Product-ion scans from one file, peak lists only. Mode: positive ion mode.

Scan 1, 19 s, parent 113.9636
113.964:999

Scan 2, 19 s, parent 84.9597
84.960:999  81.521:70

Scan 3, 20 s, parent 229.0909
229.091:999  184.072:95  166.061:159  90.977:34  62.982:30

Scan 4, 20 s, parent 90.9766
90.977:999  72.937:130

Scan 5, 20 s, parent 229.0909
229.091:111  226.951:999  159.969:42  158.964:231  90.977:414

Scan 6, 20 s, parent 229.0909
229.091:999  184.072:100  166.061:172  90.977:35  62.982:34

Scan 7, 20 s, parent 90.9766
90.977:999  72.937:58

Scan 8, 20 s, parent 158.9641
158.964:22  90.977:999

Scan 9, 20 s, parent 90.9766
90.977:999  72.937:311

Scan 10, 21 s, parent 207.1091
207.109:31  203.086:40  203.081:118  202.078:999  185.127:215  158.964:34  155.127:26  154.074:37  139.055:27  137.030:122  125.076:29  115.048:189  94.062:55  90.977:75

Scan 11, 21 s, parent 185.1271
185.127:599  167.103:63  138.105:120  122.084:214  120.095:33  77.091:49  75.076:999  64.050:404

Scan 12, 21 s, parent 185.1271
185.128:526  167.103:57  138.105:96  122.084:221  117.980:45  116.972:78  77.091:44  75.076:999  64.050:372

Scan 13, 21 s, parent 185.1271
185.128:592  138.105:101  122.085:204  75.076:999  64.050:390

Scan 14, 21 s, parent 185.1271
185.128:563  122.084:205  75.076:999  64.050:370

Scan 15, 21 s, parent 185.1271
185.128:526  116.972:252  75.076:999  64.050:362

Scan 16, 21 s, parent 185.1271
185.128:564  116.972:365  75.076:999  64.050:392

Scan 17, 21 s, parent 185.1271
185.128:999  167.103:59  138.105:61  122.085:158  120.095:16  77.091:18  75.076:220  64.050:224

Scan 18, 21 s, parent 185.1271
185.128:999  167.103:60  161.970:31  138.105:72  122.084:174  120.095:18  77.091:17  75.076:227  64.050:226

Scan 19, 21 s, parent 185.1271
185.128:999  138.106:84  122.085:192  75.076:277  64.050:250

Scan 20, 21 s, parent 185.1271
185.128:999  122.085:183  75.076:256  64.050:230

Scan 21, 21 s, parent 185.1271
185.128:999  161.970:209  75.076:235  64.050:222

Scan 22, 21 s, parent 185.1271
185.128:999  75.076:278

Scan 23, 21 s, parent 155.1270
155.127:643  138.049:301  137.104:973  109.063:407  90.095:999  60.057:202

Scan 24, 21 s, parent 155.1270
155.127:578  137.104:944  90.095:999

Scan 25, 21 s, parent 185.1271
185.127:999  155.127:133  94.062:338

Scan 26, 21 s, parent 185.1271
185.128:999  167.103:63  161.970:12  138.105:69  122.085:165  120.095:20  77.091:19  75.076:225  64.050:220

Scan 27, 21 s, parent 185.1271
185.128:999  167.103:64  138.106:62  122.084:163  77.091:18  75.076:225  64.050:200

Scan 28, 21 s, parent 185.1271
185.128:999  161.970:72  138.105:68  122.085:166  75.076:232  64.050:229

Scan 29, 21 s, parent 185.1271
185.128:999  161.970:146  122.084:175  75.076:257  64.050:210

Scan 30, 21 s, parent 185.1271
185.128:999  161.970:226  122.084:174  75.076:228  64.050:206

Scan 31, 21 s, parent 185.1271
185.128:999  161.970:301  75.076:272

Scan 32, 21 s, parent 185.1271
185.128:999  161.970:525

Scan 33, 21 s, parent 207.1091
207.109:999  189.100:837  144.080:135  144.067:250

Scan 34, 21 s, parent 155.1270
155.127:109  138.049:134  137.104:318  109.063:210  90.095:999  77.027:60  63.017:178  60.057:317

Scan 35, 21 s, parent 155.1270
155.127:139  141.034:82  139.030:91  138.033:45  138.026:25  137.030:999  94.062:317

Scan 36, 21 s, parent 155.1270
155.127:106  138.049:84  137.104:301  109.063:136  90.095:999  77.027:54  63.017:126  60.057:213

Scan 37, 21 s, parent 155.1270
155.127:117  137.104:318  90.095:999

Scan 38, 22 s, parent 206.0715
206.072:999  189.100:37

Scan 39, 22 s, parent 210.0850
210.085:999

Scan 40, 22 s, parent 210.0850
210.082:999  192.096:178  174.086:195  150.086:167  143.072:578  132.075:98  130.068:146  103.077:38  88.058:63

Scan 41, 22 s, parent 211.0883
211.141:7  211.131:7  211.089:999  211.035:7

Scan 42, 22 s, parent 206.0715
206.072:29  203.081:129  202.078:999  185.127:127  137.030:132  94.062:43

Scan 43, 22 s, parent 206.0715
206.072:999  189.101:30

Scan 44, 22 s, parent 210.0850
210.085:32  208.069:20  206.072:29  203.081:129  202.078:999  185.127:127  137.030:132  125.076:39  122.084:126  117.048:35  115.048:387  94.062:43

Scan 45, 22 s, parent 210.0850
210.085:999  209.073:31

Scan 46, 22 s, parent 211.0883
211.141:6  211.131:7  211.089:999  211.035:7

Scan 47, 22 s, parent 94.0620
94.062:537  47.053:999

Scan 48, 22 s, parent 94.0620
94.062:450  47.053:999

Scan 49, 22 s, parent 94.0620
94.062:498  47.053:999

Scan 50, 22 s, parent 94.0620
94.062:492  47.053:999

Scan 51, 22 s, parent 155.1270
155.127:635  138.049:294  137.104:909  109.063:435  90.095:999  60.057:205
